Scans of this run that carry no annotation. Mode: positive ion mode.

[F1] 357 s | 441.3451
441.341(0.38)|439.328(0.12)|439.203(0.37)|438.325(0.16)|438.198(0.61)|423.330(0.12)|271.209(0.10)|269.191(0.12)|261.221(0.10)|253.203(0.10)|201.169(0.11)|191.111(0.61)|189.132(0.31)|175.118(0.12)|174.111(0.09)|161.137(0.17)|159.123(0.14)|157.103(0.11)|151.080(0.25)|150.105(0.14)|149.137(0.17)|149.100(1.00)|147.120(0.18)|145.105(0.29)|144.105(0.16)|135.120(0.14)|133.104(0.20)|123.122(0.48)|121.105(0.18)|119.089(0.09)|109.106(0.27)|107.090(0.12)|105.075(0.11)|95.093(0.09)|85.034(0.47)|81.075(0.09)

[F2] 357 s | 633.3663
633.359(1.00)|564.379(0.03)|563.382(0.08)|561.358(0.03)|504.315(0.02)|472.345(0.03)|471.336(0.02)|411.250(0.04)|243.150(0.02)|189.116(0.02)|173.135(0.02)|171.121(0.03)|164.041(0.02)|162.028(0.03)|160.047(0.02)|159.119(0.03)|149.137(0.03)|147.121(0.02)|144.106(0.07)|143.092(0.02)|133.106(0.03)|131.074(0.12)|130.091(0.02)|130.054(0.14)|129.072(0.02)|122.031(0.02)|119.090(0.03)|117.094(0.02)|117.075(0.04)|107.090(0.02)|105.074(0.04)|95.088(0.02)|91.059(0.03)|85.034(0.03)|81.076(0.02)|79.060(0.03)

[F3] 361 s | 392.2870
392.284(0.30)|355.265(0.07)|334.208(0.05)|333.208(0.23)|213.167(0.04)|203.183(0.12)|189.167(0.05)|183.069(0.23)|163.152(0.05)|161.137(0.06)|149.137(0.04)|147.121(0.06)|147.086(0.08)|145.105(0.07)|144.106(0.11)|133.106(0.08)|133.069(0.07)|121.105(0.05)|119.090(0.15)|107.089(0.04)|105.075(0.09)|95.090(0.07)|93.074(0.07)|91.059(0.08)|86.037(0.06)|85.033(1.00)|81.077(0.06)|79.059(0.06)

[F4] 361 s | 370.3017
370.297(0.69)|368.333(0.05)|356.268(0.06)|355.266(0.18)|351.313(0.06)|350.307(0.10)|312.230(0.05)|311.222(0.15)|269.269(0.05)|268.267(0.19)|227.182(0.06)|209.194(0.05)|191.182(0.06)|171.122(0.06)|159.121(0.08)|157.106(0.04)|149.137(0.07)|147.118(0.05)|144.105(0.19)|135.120(0.06)|133.105(0.08)|121.106(0.13)|119.092(0.07)|109.104(0.05)|107.091(0.06)|105.074(0.08)|95.090(0.07)|93.073(0.06)|85.033(1.00)

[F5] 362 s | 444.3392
444.341(0.65)|426.348(0.13)|425.347(0.27)|367.287(0.16)|325.240(0.10)|287.227(0.20)|255.215(0.11)|215.184(0.09)|213.169(0.14)|201.165(0.10)|191.111(0.57)|189.130(0.22)|175.115(0.13)|173.136(0.12)|171.120(0.13)|161.137(0.09)|159.119(0.09)|157.105(0.10)|151.080(0.36)|149.137(0.16)|149.100(0.52)|147.120(0.18)|145.105(0.17)|144.104(0.22)|135.120(0.21)|133.104(0.19)|123.120(0.10)|121.105(0.12)|119.090(0.17)|109.105(0.12)|107.091(0.16)|105.074(0.15)|95.088(0.13)|93.076(0.14)|86.038(0.10)|85.033(1.00)

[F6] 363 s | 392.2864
392.281(0.23)|333.209(0.18)|231.178(0.04)|203.182(0.06)|183.071(0.11)|161.137(0.04)|147.121(0.05)|147.084(0.05)|144.105(0.14)|133.106(0.08)|133.069(0.08)|121.107(0.04)|119.091(0.09)|105.075(0.08)|93.074(0.09)|91.059(0.07)|86.035(0.05)|85.034(1.00)|81.076(0.04)

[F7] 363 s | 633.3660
633.358(1.00)|563.378(0.02)|504.315(0.02)|472.343(0.03)|456.313(0.03)|412.258(0.02)|411.255(0.06)|274.114(0.05)|243.149(0.02)|185.136(0.02)|183.068(0.02)|171.120(0.01)|164.042(0.04)|159.121(0.02)|157.105(0.02)|149.137(0.01)|148.102(0.02)|145.107(0.04)|144.106(0.07)|143.089(0.02)|135.121(0.02)|133.106(0.02)|131.091(0.04)|130.091(0.09)|130.055(0.02)|129.075(0.02)|122.031(0.03)|121.106(0.02)|119.089(0.02)|117.074(0.02)|107.090(0.02)|105.074(0.02)|95.090(0.02)|93.074(0.02)|91.059(0.02)|85.033(0.10)

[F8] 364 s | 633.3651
633.357(1.00)|563.375(0.08)|504.316(0.05)|472.346(0.03)|456.312(0.03)|412.261(0.03)|411.255(0.08)|274.114(0.06)|183.067(0.03)|173.136(0.02)|171.120(0.02)|164.043(0.03)|159.122(0.03)|157.105(0.02)|148.101(0.02)|147.121(0.03)|145.105(0.04)|144.106(0.10)|143.092(0.02)|133.104(0.03)|131.091(0.04)|130.090(0.14)|130.054(0.02)|129.074(0.03)|122.032(0.04)|121.105(0.03)|119.089(0.03)|117.074(0.03)|109.106(0.02)|107.091(0.03)|105.074(0.03)|95.091(0.02)|91.059(0.03)|85.033(0.16)|81.076(0.03)|79.060(0.03)

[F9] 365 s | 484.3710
484.365(1.00)|481.283(0.05)|465.294(0.05)|407.288(0.07)|389.267(0.08)|333.242(0.09)|306.254(0.08)|305.253(0.17)|287.241(0.05)|189.131(0.16)|187.151(0.06)|177.168(0.06)|175.155(0.06)|175.118(0.05)|173.136(0.05)|165.096(0.04)|161.135(0.06)|149.136(0.07)|149.100(0.67)|147.123(0.06)|145.107(0.06)|144.106(0.16)|139.116(0.05)|137.137(0.08)|135.122(0.15)|135.084(0.05)|133.105(0.06)|123.051(0.06)|121.106(0.09)|109.106(0.11)|107.089(0.12)|105.075(0.05)|97.104(0.05)|95.090(0.12)|85.033(0.31)|81.075(0.07)

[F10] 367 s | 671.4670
189.116(0.06)|175.140(0.04)|132.078(0.08)|131.074(1.00)|117.095(0.10)|103.080(0.16)

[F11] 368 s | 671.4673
189.114(0.08)|175.136(0.06)|132.078(0.09)|131.074(1.00)|117.095(0.11)|103.079(0.20)

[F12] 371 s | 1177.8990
786.596(0.07)|785.592(0.14)|376.295(0.05)|375.291(0.19)|358.284(0.25)|357.281(1.00)|339.270(0.05)

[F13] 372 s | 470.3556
470.349(1.00)|380.254(0.03)|379.251(0.11)|361.239(0.08)|351.255(0.02)|278.223(0.07)|277.219(0.32)|259.208(0.08)|249.223(0.03)|241.199(0.05)|231.214(0.03)|195.140(0.02)|177.131(0.03)|175.151(0.04)|165.130(0.03)|163.152(0.02)|163.115(0.03)|161.136(0.05)|159.120(0.04)|151.116(0.03)|149.137(0.07)|149.101(0.02)|147.121(0.05)|145.106(0.04)|144.106(0.14)|137.100(0.03)|135.121(0.12)|133.105(0.06)|121.105(0.14)|109.105(0.05)|107.090(0.04)|97.106(0.03)|95.090(0.06)|93.074(0.03)|85.033(0.47)|81.075(0.03)

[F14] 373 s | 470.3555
470.349(1.00)|379.248(0.11)|361.237(0.07)|291.272(0.03)|278.222(0.07)|277.219(0.34)|259.207(0.10)|241.196(0.04)|181.125(0.03)|177.132(0.03)|175.151(0.04)|165.131(0.04)|163.152(0.03)|161.137(0.06)|159.123(0.04)|151.116(0.04)|149.137(0.07)|149.100(0.04)|147.119(0.07)|145.106(0.05)|144.105(0.20)|135.121(0.15)|133.106(0.07)|123.121(0.04)|121.105(0.17)|119.090(0.04)|109.106(0.09)|107.090(0.07)|97.106(0.04)|95.090(0.07)|93.074(0.03)|86.038(0.04)|85.033(0.74)|83.090(0.03)|81.076(0.03)

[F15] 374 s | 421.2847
203.145(0.15)|189.130(0.17)|175.114(0.05)|159.122(0.07)|150.103(0.07)|149.137(0.11)|149.100(1.00)|147.121(0.07)|135.120(0.06)|121.105(0.05)|109.104(0.04)|107.089(0.05)|105.075(0.04)|95.091(0.05)|93.074(0.05)

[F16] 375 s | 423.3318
203.145(0.11)|201.132(0.07)|189.131(0.12)|185.140(0.04)|173.137(0.06)|161.138(0.04)|159.122(0.05)|151.079(0.04)|150.104(0.14)|149.136(0.06)|149.100(1.00)|135.121(0.06)|133.104(0.04)|121.106(0.10)|105.075(0.05)|95.091(0.05)

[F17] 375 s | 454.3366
454.333(0.31)|452.314(0.26)|449.256(0.09)|415.282(0.09)|357.281(0.33)|240.107(0.11)|217.166(0.10)|205.128(0.11)|201.166(0.16)|189.169(0.13)|189.131(0.14)|185.135(0.21)|184.078(1.00)|184.054(0.10)|181.031(0.12)|175.115(0.11)|173.136(0.14)|171.119(0.10)|165.095(0.18)|161.137(0.15)|159.122(0.10)|157.104(0.09)|149.101(0.35)|147.123(0.25)|137.136(0.11)|133.106(0.14)|131.089(0.12)|125.003(0.26)|119.090(0.12)|109.106(0.13)|107.090(0.10)|104.112(0.88)|95.090(0.15)|86.100(0.20)|85.033(0.16)|81.075(0.10)

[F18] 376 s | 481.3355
481.331(1.00)|479.270(0.01)|437.271(0.01)|409.345(0.02)|398.281(0.01)|397.279(0.05)|332.271(0.01)|313.215(0.02)|307.286(0.11)|306.282(0.30)|299.265(0.03)|287.206(0.01)|229.130(0.01)|201.129(0.01)|191.109(0.03)|190.136(0.02)|189.131(0.07)|184.077(0.07)|175.153(0.01)|175.115(0.04)|165.103(0.02)|158.106(0.01)|151.081(0.03)|150.103(0.03)|149.101(0.17)|147.121(0.02)|145.105(0.02)|137.137(0.03)|135.121(0.03)|130.090(0.02)|126.022(0.02)|119.089(0.02)|109.102(0.01)|95.091(0.02)|93.075(0.02)|84.085(0.02)

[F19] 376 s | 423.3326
203.146(0.08)|201.131(0.05)|189.132(0.17)|159.122(0.06)|150.103(0.12)|149.136(0.06)|149.100(1.00)|121.105(0.07)|107.090(0.05)

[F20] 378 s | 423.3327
203.148(0.08)|189.131(0.15)|150.104(0.12)|149.139(0.07)|149.100(1.00)|137.063(0.04)|123.048(0.05)|121.106(0.07)|109.108(0.04)|105.075(0.05)|93.077(0.05)

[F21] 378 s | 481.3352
481.330(1.00)|479.329(0.03)|479.282(0.04)|425.341(0.04)|397.277(0.08)|331.231(0.04)|307.286(0.12)|306.283(0.32)|299.261(0.06)|241.200(0.04)|205.124(0.04)|203.147(0.04)|191.108(0.04)|190.134(0.06)|189.129(0.13)|187.113(0.04)|184.078(0.06)|175.151(0.04)|175.119(0.03)|173.137(0.04)|150.103(0.09)|149.100(0.36)|147.119(0.04)|137.136(0.05)|135.117(0.04)|134.105(0.04)|131.089(0.05)|123.120(0.05)|119.087(0.04)|109.103(0.04)|93.074(0.03)

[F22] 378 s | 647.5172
298.249(0.07)|297.245(0.25)|280.239(0.25)|279.235(1.00)|262.228(0.05)|261.226(0.17)|243.215(0.06)|137.137(0.05)|123.122(0.05)|121.105(0.04)|109.106(0.07)|95.090(0.05)

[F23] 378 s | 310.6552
293.217(0.10)|284.050(0.18)|267.043(0.10)|266.037(1.00)|254.208(0.07)|248.026(0.71)|241.063(0.07)|240.184(0.06)|240.062(0.19)|239.182(0.07)|238.042(0.35)|230.018(0.23)|227.183(0.08)|222.048(0.16)|220.032(0.27)|213.168(0.14)|209.133(0.07)|204.036(0.15)|202.021(0.15)|199.152(0.07)|187.152(0.07)|186.026(0.14)|185.140(0.06)|173.134(0.08)|171.122(0.07)|163.076(0.07)|159.120(0.07)|147.123(0.10)|145.105(0.09)|124.051(0.07)|123.048(0.37)|119.089(0.09)|107.090(0.10)|105.075(0.08)|81.074(0.06)|69.076(0.06)

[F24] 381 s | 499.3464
499.339(1.00)|497.805(0.12)|497.323(0.69)|480.318(0.03)|479.312(0.03)|461.793(0.04)|461.295(0.07)|333.244(0.08)|275.203(0.03)|131.074(0.03)

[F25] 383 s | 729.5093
189.116(0.08)|175.137(0.06)|132.079(0.04)|131.075(1.00)|117.095(0.11)|103.081(0.15)

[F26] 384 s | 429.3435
412.328(0.41)|411.328(1.00)|317.249(0.15)|303.234(0.27)|301.215(0.11)|271.206(0.16)|255.214(0.28)|253.200(0.21)|241.200(0.14)|227.182(0.17)|215.183(0.12)|213.168(0.22)|201.167(0.15)|199.152(0.18)|187.149(0.19)|185.136(0.14)|175.115(0.14)|173.137(0.17)|165.093(0.21)|161.137(0.27)|159.121(0.39)|148.124(0.12)|147.121(0.34)|145.105(0.35)|143.091(0.13)|137.137(0.13)|135.121(0.16)|135.085(0.13)|133.105(0.33)|131.091(0.13)|121.105(0.29)|119.089(0.19)|109.105(0.17)|107.091(0.28)|105.075(0.10)|95.091(0.14)

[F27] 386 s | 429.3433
413.336(0.10)|412.333(0.41)|411.327(1.00)|317.252(0.09)|303.234(0.10)|301.220(0.13)|256.217(0.10)|255.214(0.19)|253.196(0.11)|229.196(0.08)|227.183(0.20)|215.179(0.10)|213.168(0.24)|201.166(0.08)|199.149(0.17)|189.130(0.08)|187.151(0.13)|175.152(0.10)|175.113(0.09)|173.135(0.10)|165.094(0.11)|161.136(0.09)|159.121(0.22)|157.104(0.09)|149.102(0.10)|147.121(0.20)|145.104(0.25)|135.120(0.15)|133.104(0.23)|131.091(0.10)|123.119(0.09)|121.106(0.12)|119.088(0.10)|109.106(0.25)|107.089(0.18)|95.090(0.12)

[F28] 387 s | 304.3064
304.302(0.91)|284.300(0.06)|254.288(0.05)|213.244(0.12)|212.241(1.00)|92.063(0.08)|91.059(1.00)

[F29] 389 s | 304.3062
304.304(0.64)|213.244(0.16)|212.241(1.00)|135.122(0.04)|131.005(0.04)|107.090(0.05)|92.061(0.07)|91.058(0.77)

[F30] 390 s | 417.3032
399.317(0.07)|266.249(0.07)|237.223(0.09)|215.181(0.06)|213.163(0.05)|191.109(0.08)|175.152(0.07)|165.103(0.05)|161.137(0.07)|161.099(0.05)|159.119(0.11)|151.079(0.14)|149.101(0.11)|147.121(0.10)|145.065(0.10)|135.123(0.08)|134.072(0.10)|133.069(1.00)|119.090(0.09)|109.106(0.09)|107.091(0.09)|106.055(0.05)|97.106(0.05)|95.091(0.13)

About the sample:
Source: Mus musculus
MS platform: impact
Infection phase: pre
Material: feces
Treatment: Trypanosoma cruzi infection (CL+Luc)
Health: Chagas disease (infected)
Latitude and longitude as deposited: 32.84 N, 117.26 W
Method: LC-MS C18 positive ESI, maXis Impact
Extract: 50% methanol
Time: day 0 post-infection
Repository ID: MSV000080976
